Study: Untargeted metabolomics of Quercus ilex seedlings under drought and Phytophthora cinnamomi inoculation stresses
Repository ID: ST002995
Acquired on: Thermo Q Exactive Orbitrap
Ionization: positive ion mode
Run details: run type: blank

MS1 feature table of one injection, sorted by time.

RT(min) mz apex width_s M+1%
10.93 306.276 9.0e5 3 -
10.93 368.892 2.9e5 3 -
10.93 107.037 2.8e5 9 -
10.93 149.034 2.7e5 2 -
10.93 104.010 2.4e5 2 -
10.94 159.969 4.2e5 9 -
10.94 331.158 3.5e5 2 -
10.94 269.208 3.0e5 10 -
10.94 164.001 3.0e5 16 -
10.94 199.169 2.7e5 4 -
10.94 267.120 2.5e5 4 -
10.94 409.255 5.2e5 2 -
10.94 251.125 3.3e5 30 -
10.94 531.386 2.4e5 2 -
10.94 91.980 2.2e5 3 -
10.95 210.006 3.7e5 15 -
10.95 255.231 2.3e5 4 -
10.95 295.151 2.2e5 3 -
10.96 374.211 3.3e5 1 -
10.96 267.156 3.3e5 8 -
10.96 164.991 2.7e5 15 -
10.96 341.199 2.2e6 2 -
10.96 525.375 1.6e6 2 26
10.96 373.226 1.2e6 2 -
10.96 375.219 1.1e6 2 -
10.96 406.237 1.1e6 2 -
10.96 332.270 1.0e6 2 -
10.96 569.401 6.9e5 2 -
10.96 71.950 5.2e5 1 -
10.96 343.269 5.1e5 1 -
10.96 71.951 4.8e5 1 -
10.96 663.542 4.1e5 1 -
10.96 189.043 3.2e5 3 -
10.96 176.983 2.4e5 3 -
10.97 343.193 1.1e6 2 -
10.97 328.320 8.0e5 2 -
10.97 295.194 6.5e5 2 -
10.97 414.430 5.8e5 2 -
10.97 359.247 5.6e5 2 -
10.97 324.216 4.1e5 17 -
10.97 130.122 3.0e5 24 -
10.97 483.329 2.8e5 3 -
10.97 331.158 2.7e5 2 -
10.97 123.099 2.5e5 4 -
10.98 466.534 2.0e6 2 37
10.98 645.553 1.2e6 2 47
10.98 124.075 3.3e5 34 -
10.98 434.851 2.6e5 3 -
10.99 339.287 5.7e5 2 -
10.99 132.065 2.5e5 2 -
10.99 284.294 1.4e6 2 -
10.99 217.074 2.8e5 3 -
11.00 235.010 3.6e5 43 -
11.00 497.344 3.0e5 1 -
11.00 346.957 2.8e5 2 -
11.00 318.118 3.3e5 7 -
11.00 270.910 3.2e5 15 -
11.00 206.987 2.7e5 5 -
11.00 301.123 2.2e5 3 -
11.01 381.297 1.2e6 2 -
11.01 368.200 6.5e5 1 -
11.01 337.182 5.2e5 2 -
11.01 201.100 4.0e5 5 -
11.01 403.190 3.8e5 28 -
11.01 139.988 3.2e5 3 -
11.01 591.270 3.0e5 9 -
11.01 104.107 2.9e5 16 -
11.01 230.935 2.8e5 5 -
11.01 489.264 2.7e5 1 -
11.01 71.988 2.7e5 13 -
11.01 367.215 2.2e6 2 21
11.01 353.236 1.3e6 2 -
11.01 321.209 1.2e6 2 -
11.01 167.988 3.8e5 8 -
11.02 365.245 7.5e5 2 -
11.02 426.393 5.0e5 2 -
11.02 133.039 2.8e5 2 -
11.02 315.177 3.1e5 4 -
11.02 448.375 2.9e5 1 -
11.03 332.292 1.1e6 2 -
11.03 691.417 9.4e5 2 -
11.03 459.321 8.5e5 2 -
11.03 475.236 8.3e5 2 -
11.03 481.253 7.9e5 2 -
11.03 464.373 7.3e5 2 -
11.03 436.341 6.9e5 2 -
11.03 310.310 5.2e5 3 -
11.03 150.026 4.7e5 24 -
11.03 164.990 4.1e5 22 -
11.03 235.169 3.6e5 11 -
11.03 91.980 3.0e5 3 -
11.03 131.950 2.7e5 3 -
11.03 181.001 2.3e5 5 -
11.03 277.213 2.3e5 3 -
11.04 783.573 7.1e5 1 -
11.04 368.892 2.9e5 4 -
11.04 155.001 2.9e5 7 -
11.04 241.104 2.6e5 5 -
11.04 409.271 1.0e6 2 -
11.04 388.342 5.2e5 1 -
11.04 480.549 4.6e5 3 -
11.04 253.177 2.8e5 4 -
11.05 133.039 3.7e5 3 -
11.05 634.875 2.9e5 4 -
11.05 103.075 2.5e5 5 -
11.06 642.209 4.0e5 2 -
11.06 104.107 3.2e5 5 -
11.06 148.974 3.0e5 2 -
11.07 443.268 4.1e5 1 -
11.07 100.112 2.4e5 3 -
11.07 397.271 3.7e5 1 -
11.08 353.302 8.4e5 2 -
11.08 223.094 3.9e5 25 -
11.08 210.006 3.4e5 11 -
11.08 622.841 3.3e5 5 -
11.08 269.208 3.2e5 2 -
11.08 130.017 2.8e5 4 -
11.08 200.973 2.8e5 3 -
11.08 243.106 2.4e5 2 -
11.08 159.969 4.4e5 11 -
11.08 156.026 2.7e5 6 -
11.08 199.169 2.6e5 2 -
11.08 130.055 2.5e5 2 -
11.09 346.957 3.1e5 3 -
11.09 367.281 2.7e5 3 -
11.09 165.088 2.7e5 2 -
11.09 360.323 3.9e5 1 -
11.09 128.143 3.3e5 8 -
11.09 115.036 3.1e5 10 -
11.09 167.068 2.8e5 9 -
11.09 96.042 2.8e5 7 -
11.09 489.264 2.3e5 3 -
11.10 338.341 4.1e5 2 -
11.10 131.162 3.1e5 8 -
11.10 117.091 2.8e5 3 -
11.10 139.988 2.7e5 6 -
11.10 273.167 1.4e6 8 -
11.10 271.151 6.6e5 142 -
11.10 518.375 5.1e5 1 -
11.10 315.177 3.3e5 3 -
11.10 407.312 3.2e5 2 -
11.10 471.270 3.0e5 2 -
11.10 329.193 2.5e5 4 -
11.11 243.120 2.6e5 3 -
11.11 71.988 2.6e5 3 -
11.11 317.245 5.4e5 2 -
11.11 675.600 4.8e5 1 -
11.11 180.028 3.2e5 45 -
11.11 140.995 3.0e5 6 -
11.11 225.999 2.9e5 5 -
11.11 215.948 2.5e5 5 -
11.11 223.166 2.4e5 3 -
11.11 210.018 2.3e5 4 -
11.12 133.039 3.4e5 3 -
11.12 289.925 2.8e5 4 -
11.12 132.065 2.3e5 2 -
11.12 155.001 2.9e5 3 -
11.12 150.018 2.6e5 4 -
11.12 298.915 2.4e5 3 -
11.13 127.048 3.4e5 9 -
11.13 138.055 2.9e5 3 -
11.13 76.075 2.8e5 3 -
11.14 267.268 1.2e6 44 -
11.14 253.177 3.0e5 6 -
11.15 353.302 5.6e5 2 -
11.15 133.039 3.5e5 2 -
11.15 314.886 3.2e5 5 -
11.15 141.091 3.0e5 3 -
11.15 214.988 2.6e5 6 -
11.15 397.328 4.8e5 2 -
11.15 109.062 2.5e5 3 -
11.16 185.106 3.9e5 58 -
11.16 158.997 3.2e5 3 -
11.16 450.356 3.1e5 2 -
11.16 181.000 3.1e5 4 -
11.16 324.216 2.5e5 3 -
11.16 90.091 2.3e5 3 -
11.16 657.565 4.7e5 1 -
11.16 295.187 3.2e5 7 -
11.16 318.118 3.1e5 2 -
11.16 267.193 2.4e5 6 -
11.17 434.323 6.5e5 3 -
11.17 217.047 3.8e5 26 -
11.17 520.581 3.5e5 3 -
11.17 634.875 3.4e5 4 -
11.17 268.271 2.6e5 8 -
11.17 130.017 2.5e5 2 -
11.17 508.581 1.5e6 3 42
11.17 237.074 3.0e5 5 -
11.17 72.081 2.9e5 3 -
11.17 164.001 2.9e5 8 -
11.17 281.172 2.8e5 6 -
11.17 241.177 2.7e5 2 -
11.17 301.123 2.4e5 5 -
11.18 430.862 3.3e5 11 -
11.18 249.183 3.1e5 11 -
11.18 696.845 2.8e5 6 -
11.18 136.004 2.8e5 9 -
11.19 411.344 6.9e5 3 -
11.19 324.325 6.7e5 2 -
11.19 130.055 2.3e5 3 -
11.19 346.307 5.7e5 1 -
11.19 124.075 3.8e5 15 -
11.19 508.856 3.6e5 22 -
11.19 242.925 2.5e5 3 -
11.20 133.039 3.9e5 2 -
11.20 201.101 3.4e5 3 -
11.20 249.101 3.2e5 11 -
11.20 139.988 3.0e5 7 -
11.20 394.300 2.6e5 2 -
11.20 312.888 3.2e5 9 -
11.20 181.029 2.9e5 12 -
11.20 71.988 2.7e5 5 -
11.20 361.234 2.6e5 4 -
11.20 120.102 2.5e5 3 -
11.21 450.355 8.8e5 2 -
11.21 150.008 3.4e5 15 -
11.21 96.042 3.3e5 6 -
11.21 181.000 2.8e5 9 -
11.22 267.120 3.0e5 14 -
11.22 107.037 3.4e5 16 -
11.22 293.934 3.2e5 13 -
11.22 197.114 3.0e5 8 -
11.22 107.000 2.6e5 4 -
11.22 246.989 2.6e5 2 -
11.23 502.839 3.2e5 15 -
11.23 705.581 3.0e5 3 -
11.23 283.263 2.8e5 3 -
11.23 295.151 2.4e5 3 -
11.23 210.006 4.0e5 2 -
11.23 133.039 3.8e5 3 -
11.23 622.841 3.8e5 7 -
11.23 696.845 3.4e5 3 -
11.23 225.956 2.9e5 3 -
11.23 225.999 2.9e5 4 -
11.24 721.577 6.8e5 10 -
11.24 230.889 3.3e5 10 -
11.24 346.957 2.5e5 3 -
11.25 312.325 8.6e5 2 -
11.25 217.068 4.1e5 11 -
11.25 217.074 3.6e5 13 -
11.25 235.010 3.0e5 3 -
11.25 150.026 3.0e5 5 -
11.25 334.307 9.4e5 2 -
11.26 164.990 5.4e5 23 -
11.26 131.162 3.2e5 12 -
11.26 193.008 2.8e5 6 -
11.26 401.257 5.9e5 2 -
11.26 331.158 3.7e5 15 -
11.26 722.580 3.3e5 8 -
11.26 214.988 3.0e5 3 -
11.26 116.972 2.6e5 3 -
11.26 72.081 2.4e5 3 -
11.27 355.251 2.2e6 2 18
11.27 369.231 1.8e6 2 -
11.27 371.224 1.0e6 2 -
11.27 323.225 8.3e5 2 -
11.27 434.268 5.7e5 2 -
11.27 423.323 5.4e5 2 -
11.27 403.250 5.3e5 2 -
11.27 85.963 3.0e5 3 -
11.27 140.995 2.9e5 2 -
11.27 298.915 2.6e5 4 -
11.27 220.891 2.6e5 4 -
11.27 469.386 5.6e5 2 -
11.27 316.211 3.4e5 38 -
11.27 241.104 2.6e5 7 -
11.27 141.091 2.6e5 2 -
11.28 457.271 1.9e6 7 30
11.28 116.990 1.1e6 11 -
11.28 133.039 4.2e5 4 -
11.28 76.076 2.9e5 2 -
11.28 478.388 9.5e5 7 36
11.28 476.406 6.9e5 2 -
11.28 293.934 3.4e5 2 -
11.28 295.188 2.9e5 5 -
11.28 237.074 2.9e5 8 -
11.29 454.424 9.1e5 2 -
11.29 367.318 8.7e5 2 -
11.29 116.992 4.1e5 4 -
11.29 503.267 3.8e5 5 -
11.29 253.177 3.3e5 4 -
11.29 244.901 3.0e5 9 -
11.29 210.006 3.0e5 2 -
11.29 200.973 2.5e5 2 -
11.29 131.950 3.8e5 13 -
11.29 285.167 3.2e5 7 -
11.29 181.029 3.2e5 3 -
11.29 162.030 2.4e5 4 -
11.30 548.612 6.0e5 4 -
11.30 598.627 4.4e5 2 -
11.30 136.004 3.6e5 7 -
11.30 174.985 2.5e5 3 -
11.30 197.006 2.9e5 9 -
11.31 376.297 6.8e5 2 -
11.31 201.099 5.6e5 14 -
11.31 221.938 3.0e5 6 -
11.31 536.612 1.8e6 3 38
11.31 457.313 4.7e5 4 -
11.31 159.969 4.3e5 8 -
11.31 305.245 3.2e5 4 -
11.31 497.396 2.9e5 3 -
11.31 127.048 2.8e5 2 -
11.32 493.349 3.9e5 2 -
11.32 492.404 3.4e5 4 -
11.32 331.208 6.2e5 12 -
11.32 91.980 3.4e5 9 -
11.32 76.076 3.3e5 3 -
11.32 267.156 3.3e5 8 -
11.32 324.216 3.0e5 3 -
11.33 389.250 4.5e5 13 -
11.33 329.193 3.3e5 9 -
11.33 193.131 3.3e5 23 -
11.33 165.088 2.5e5 3 -
11.34 668.618 6.1e5 2 -
11.34 156.026 3.3e5 8 -
11.34 289.925 3.2e5 11 -
11.34 191.995 2.9e5 2 -
11.34 128.143 2.9e5 5 -
11.34 591.270 2.8e5 2 -
11.34 409.328 9.3e5 2 -
11.34 133.039 4.7e5 8 -
11.34 433.330 4.3e5 6 -
11.34 90.091 3.2e5 2 -
11.34 207.099 2.7e5 3 -
11.35 235.010 3.3e5 6 -
11.35 210.006 3.2e5 1 -
11.35 242.925 2.7e5 4 -
11.36 253.177 3.4e5 7 -
11.36 243.120 2.7e5 9 -
11.36 210.018 2.5e5 3 -
11.36 251.125 3.6e5 6 -
11.36 197.006 3.4e5 8 -
11.36 331.158 3.4e5 7 -
11.36 281.172 2.8e5 7 -
11.36 295.188 2.7e5 3 -
11.36 109.062 2.7e5 2 -
11.37 456.316 6.6e5 6 -
11.37 201.101 5.8e5 5 -
11.37 223.094 3.7e5 11 -
11.37 123.099 3.2e5 3 -
11.37 369.128 4.6e5 76 -
11.37 164.991 3.2e5 15 -
11.37 278.893 2.6e5 2 -
11.37 242.873 2.3e5 2 -
11.38 218.994 3.4e5 6 -
11.38 167.982 3.7e5 14 -
11.38 150.008 3.4e5 8 -
11.38 436.879 3.3e5 11 -
11.38 297.240 3.0e5 13 -
11.39 298.915 3.6e5 9 -
11.39 257.135 3.5e5 58 -
11.39 246.989 3.1e5 10 -
11.39 429.318 2.8e5 5 -
11.39 91.980 3.2e5 4 -
11.39 225.999 2.9e5 3 -
11.40 241.104 2.8e5 6 -
11.40 361.234 3.1e5 5 -
11.40 301.159 3.0e5 56 -
11.40 142.962 2.8e5 6 -
11.40 115.036 2.6e5 2 -
11.40 324.216 2.5e5 2 -
11.41 223.130 3.7e5 12 -
11.41 349.183 3.5e5 23 -
11.41 494.565 3.2e5 2 -
11.41 98.961 3.0e5 3 -
11.41 267.193 3.2e5 5 -
11.41 155.001 3.2e5 9 -
11.41 318.118 3.1e5 4 -
11.41 570.826 2.7e5 6 -
11.41 89.961 2.6e5 3 -
11.42 348.323 5.8e5 2 -
11.42 227.089 3.6e5 37 -
11.42 267.156 3.0e5 4 -
11.42 140.995 2.7e5 3 -
11.42 626.659 5.4e5 1 -
11.42 133.039 4.7e5 8 -
11.42 74.068 4.5e5 81 -
11.43 197.114 4.1e5 11 -
11.43 210.006 2.9e5 3 -
11.43 336.930 4.2e5 10 -
11.43 174.985 3.4e5 3 -
11.43 269.208 2.8e5 6 -
11.44 293.934 3.6e5 9 -
11.44 138.055 2.8e5 2 -
11.44 381.333 3.8e5 1 -
11.44 87.960 2.9e5 3 -
11.44 324.216 2.7e5 3 -
11.45 139.063 2.7e5 4 -
11.46 87.083 5.6e5 5 -
11.46 159.969 5.6e5 17 -
11.46 133.039 5.0e5 24 -
11.46 502.839 3.6e5 8 -
11.46 156.071 3.2e5 7 -
11.46 242.873 3.0e5 4 -
11.46 223.094 4.3e5 8 -
11.46 241.177 3.5e5 16 -
11.46 615.579 3.4e5 4 -
11.46 214.988 3.0e5 5 -
11.46 186.118 2.8e5 2 -
